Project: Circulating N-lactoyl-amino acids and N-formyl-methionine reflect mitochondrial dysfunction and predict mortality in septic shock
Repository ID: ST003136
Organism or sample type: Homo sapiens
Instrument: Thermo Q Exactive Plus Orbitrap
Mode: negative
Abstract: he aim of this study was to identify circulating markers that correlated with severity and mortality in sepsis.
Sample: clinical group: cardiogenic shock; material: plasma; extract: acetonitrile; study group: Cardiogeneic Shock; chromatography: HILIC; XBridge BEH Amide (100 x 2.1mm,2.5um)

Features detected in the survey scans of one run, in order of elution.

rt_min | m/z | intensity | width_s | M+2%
6.19 | 696.989 | 8.6e5 | 20 | -
6.19 | 680.958 | 8.4e5 | 17 | -
6.19 | 455.014 | 8.3e5 | 31 | -
6.19 | 70.340 | 8.1e5 | 8 | -
6.19 | 791.981 | 7.9e5 | 7 | -
6.19 | 141.038 | 7.2e5 | 9 | -
6.19 | 778.992 | 6.7e5 | 10 | -
6.19 | 779.999 | 6.4e5 | 9 | -
6.19 | 832.984 | 6.3e5 | 7 | -
6.19 | 469.064 | 6.0e5 | 9 | -
6.19 | 534.017 | 5.6e5 | 7 | -
6.19 | 594.990 | 5.5e5 | 9 | -
6.19 | 553.988 | 4.6e5 | 8 | -
6.19 | 803.962 | 4.2e5 | 14 | -
6.19 | 79.451 | 4.1e5 | 7 | -
6.19 | 686.017 | 4.1e5 | 8 | -
6.19 | 647.972 | 4.0e5 | 17 | -
6.19 | 223.005 | 4.0e5 | 21 | -
6.19 | 860.994 | 3.8e5 | 14 | -
6.19 | 792.482 | 3.5e5 | 7 | -
6.19 | 838.546 | 3.2e5 | 5 | -
6.19 | 729.974 | 3.1e5 | 7 | -
6.19 | 171.028 | 2.7e5 | 34 | -
6.19 | 280.979 | 2.6e5 | 24 | -
6.19 | 944.007 | 2.5e5 | 15 | -
6.19 | 897.508 | 2.5e5 | 31 | -
6.19 | 756.040 | 2.3e5 | 5 | -
6.19 | 676.992 | 2.1e5 | 6 | -
6.19 | 82.114 | 1.9e5 | 8 | -
6.19 | 222.982 | 1.8e5 | 8 | -
6.19 | 112.052 | 1.6e5 | 140 | -
6.19 | 292.011 | 1.5e5 | 14 | -
6.19 | 236.016 | 1.3e5 | 15 | -
6.21 | 669.479 | 5.1e5 | 8 | -
6.21 | 223.035 | 4.9e5 | 32 | -
6.21 | 727.019 | 4.2e5 | 6 | -
6.21 | 873.985 | 3.9e5 | 7 | -
6.21 | 616.497 | 3.8e5 | 8 | -
6.21 | 387.060 | 3.6e5 | 8 | -
6.21 | 850.023 | 3.3e5 | 8 | -
6.21 | 673.028 | 2.7e5 | 7 | -
6.21 | 845.465 | 2.6e5 | 9 | -
6.21 | 741.955 | 2.5e5 | 10 | -
6.21 | 73.002 | 2.3e5 | 8 | -
6.21 | 108.007 | 2.3e5 | 15 | -
6.21 | 302.139 | 1.4e5 | 8 | -
6.23 | 586.974 | 6.0e5 | 20 | -
6.23 | 545.972 | 5.8e5 | 11 | -
6.23 | 635.991 | 5.3e5 | 10 | -
6.23 | 533.992 | 5.2e5 | 8 | -
6.23 | 657.499 | 4.7e5 | 7 | -
6.23 | 390.034 | 4.3e5 | 11 | -
6.23 | 97.027 | 4.0e5 | 6 | -
6.23 | 885.964 | 3.6e5 | 10 | -
6.23 | 688.974 | 3.5e5 | 17 | -
6.23 | 628.477 | 3.5e5 | 10 | -
6.23 | 914.987 | 3.3e5 | 7 | -
6.23 | 884.956 | 3.3e5 | 9 | -
6.23 | 113.993 | 3.2e5 | 33 | -
6.23 | 504.971 | 2.5e5 | 13 | -
6.23 | 354.016 | 2.2e5 | 13 | -
6.23 | 495.173 | 2.0e5 | 6 | -
6.23 | 223.058 | 1.9e5 | 18 | -
6.23 | 955.985 | 1.6e5 | 7 | -
6.25 | 532.983 | 7.9e5 | 24 | -
6.25 | 411.991 | 7.2e5 | 23 | -
6.25 | 140.109 | 5.8e5 | 6 | -
6.25 | 140.009 | 2.6e5 | 6 | -
6.27 | 368.977 | 7.4e5 | 20 | -
6.27 | 450.980 | 7.3e5 | 20 | -
6.27 | 598.955 | 3.1e5 | 18 | -
6.27 | 516.951 | 2.9e5 | 6 | -
6.28 | 131.046 | 8.5e5 | 5 | -
6.28 | 286.974 | 8.0e5 | 5 | -
6.28 | 87.009 | 6.6e5 | 16 | -
6.28 | 118.051 | 5.1e5 | 3 | -
6.28 | 352.945 | 3.0e5 | 3 | -
6.28 | 96.009 | 2.1e5 | 5 | -
6.28 | 74.025 | 2.0e5 | 6 | -
6.28 | 113.036 | 1.7e5 | 3 | -
6.28 | 71.014 | 1.6e5 | 26 | -
6.28 | 113.024 | 1.3e5 | 24 | -
6.30 | 129.019 | 8.0e5 | 7 | -
6.30 | 174.088 | 6.3e5 | 6 | -
6.30 | 168.078 | 6.2e5 | 5 | -
6.30 | 147.030 | 5.9e5 | 9 | -
6.30 | 117.019 | 5.0e5 | 7 | -
6.30 | 347.003 | 4.7e5 | 9 | -
6.30 | 663.048 | 2.5e5 | 5 | -
6.30 | 131.035 | 1.9e5 | 16 | -
6.30 | 163.025 | 1.6e5 | 23 | -
6.30 | 121.044 | 1.5e5 | 7 | -
6.30 | 115.040 | 1.2e5 | 24 | -
6.30 | 99.020 | 9.2e4 | 23 | -
6.30 | 158.989 | 9.1e4 | 23 | -
6.30 | 227.005 | 8.0e4 | 17 | -
6.30 | 150.056 | 7.9e4 | 23 | -
6.32 | 132.030 | 8.2e5 | 8 | -
6.32 | 693.059 | 7.8e5 | 3 | -
6.32 | 581.044 | 7.0e5 | 5 | -
6.32 | 215.068 | 4.5e5 | 5 | -
6.32 | 395.056 | 4.5e5 | 6 | -
6.32 | 135.027 | 3.9e5 | 7 | -
6.32 | 115.004 | 3.7e5 | 8 | -
6.32 | 166.984 | 3.7e5 | 8 | -
6.32 | 128.035 | 3.7e5 | 7 | -
6.32 | 190.036 | 3.4e5 | 5 | -
6.32 | 431.023 | 3.3e5 | 5 | -
6.32 | 157.523 | 3.1e5 | 5 | -
6.32 | 457.031 | 2.9e5 | 3 | -
6.32 | 117.016 | 2.7e5 | 7 | -
6.32 | 351.008 | 2.5e5 | 5 | -
6.32 | 102.056 | 2.3e5 | 6 | -
6.32 | 78.265 | 2.2e5 | 5 | -
6.32 | 539.033 | 2.1e5 | 7 | -
6.32 | 166.015 | 1.9e5 | 6 | -
6.32 | 621.037 | 1.8e5 | 6 | -
6.32 | 145.014 | 1.7e5 | 7 | -
6.32 | 160.061 | 1.7e5 | 5 | -
6.32 | 293.176 | 1.7e5 | 7 | -
6.32 | 733.051 | 1.7e5 | 5 | -
6.32 | 158.939 | 1.6e5 | 5 | -
6.32 | 141.033 | 1.3e5 | 5 | -
6.32 | 174.041 | 1.3e5 | 5 | -
6.32 | 122.025 | 1.3e5 | 7 | -
6.32 | 540.035 | 1.3e5 | 3 | -
6.32 | 212.065 | 1.1e5 | 5 | -
6.32 | 110.009 | 9.3e4 | 5 | -
6.32 | 164.011 | 8.8e4 | 6 | -
6.32 | 440.999 | 6.9e4 | 5 | -
6.32 | 138.037 | 6.5e4 | 7 | -
6.32 | 120.038 | 5.8e4 | 7 | -
6.32 | 227.115 | 5.7e4 | 7 | -
6.34 | 261.073 | 5.8e5 | 5 | -
6.34 | 201.026 | 2.2e5 | 6 | -
6.34 | 203.068 | 1.6e5 | 8 | -
6.34 | 253.032 | 1.2e5 | 5 | -
6.34 | 310.054 | 1.2e5 | 5 | -
6.34 | 268.055 | 9.7e4 | 5 | -
6.34 | 153.999 | 9.2e4 | 6 | -
6.34 | 120.057 | 3.9e4 | 19 | -
6.36 | 391.002 | 7.8e4 | 8 | -
6.36 | 126.020 | 4.0e4 | 21 | -
6.36 | 281.249 | 3.9e4 | 8 | -
6.38 | 199.170 | 5.4e4 | 22 | -
6.40 | 100.986 | 8.4e5 | 18 | -
6.40 | 112.937 | 4.3e5 | 5 | -
6.40 | 140.962 | 2.1e5 | 7 | -
6.40 | 144.976 | 1.3e5 | 17 | -
6.40 | 157.123 | 9.9e4 | 23 | -
6.40 | 411.991 | 3.6e4 | 7 | -
6.42 | 368.976 | 2.7e5 | 11 | -
6.42 | 141.072 | 2.4e5 | 7 | -
6.42 | 352.946 | 2.2e5 | 10 | -
6.42 | 140.960 | 2.2e5 | 5 | -
6.42 | 270.943 | 1.9e5 | 11 | -
6.42 | 310.935 | 1.1e5 | 14 | -
6.42 | 474.941 | 9.0e4 | 9 | -
6.42 | 556.944 | 7.1e4 | 7 | -
6.42 | 140.963 | 6.2e4 | 7 | -
6.42 | 580.906 | 3.7e4 | 6 | -
6.42 | 564.875 | 3.4e4 | 7 | -
6.44 | 233.078 | 7.0e5 | 6 | -
6.44 | 215.068 | 4.8e5 | 7 | -
6.44 | 255.060 | 2.3e5 | 6 | -
6.44 | 434.949 | 1.9e5 | 17 | -
6.44 | 255.048 | 1.4e5 | 7 | -
6.44 | 392.938 | 1.1e5 | 9 | -
6.44 | 335.139 | 9.7e4 | 7 | -
6.44 | 352.146 | 9.2e4 | 12 | -
6.44 | 277.042 | 8.3e4 | 6 | -
6.44 | 540.913 | 7.9e4 | 9 | -
6.44 | 458.910 | 7.3e4 | 7 | -
6.44 | 178.072 | 6.5e4 | 13 | -
6.44 | 598.955 | 6.5e4 | 7 | -
6.44 | 99.009 | 6.5e4 | 9 | -
6.44 | 149.055 | 6.3e4 | 16 | -
6.44 | 130.087 | 5.7e4 | 22 | -
6.44 | 114.980 | 5.4e4 | 23 | -
6.44 | 126.905 | 4.4e4 | 14 | -
6.44 | 101.981 | 4.0e4 | 7 | -
6.44 | 646.878 | 3.9e4 | 6 | -
6.44 | 99.003 | 3.9e4 | 6 | -
6.44 | 638.947 | 3.5e4 | 6 | -
6.44 | 163.061 | 3.4e4 | 14 | -
6.44 | 384.951 | 3.2e4 | 6 | -
6.46 | 353.149 | 7.4e5 | 12 | -
6.46 | 185.076 | 4.5e5 | 12 | -
6.46 | 416.145 | 2.5e5 | 9 | -
6.46 | 229.094 | 2.5e5 | 12 | -
6.46 | 105.038 | 2.5e5 | 15 | -
6.46 | 91.030 | 2.3e5 | 7 | -
6.46 | 508.219 | 1.8e5 | 13 | -
6.46 | 435.153 | 1.2e5 | 7 | -
6.46 | 389.126 | 1.1e5 | 12 | -
6.46 | 285.990 | 1.1e5 | 11 | -
6.46 | 96.960 | 1.1e5 | 6 | -
6.46 | 171.041 | 1.0e5 | 9 | -
6.46 | 325.114 | 8.7e4 | 5 | -
6.46 | 174.955 | 5.7e4 | 9 | -
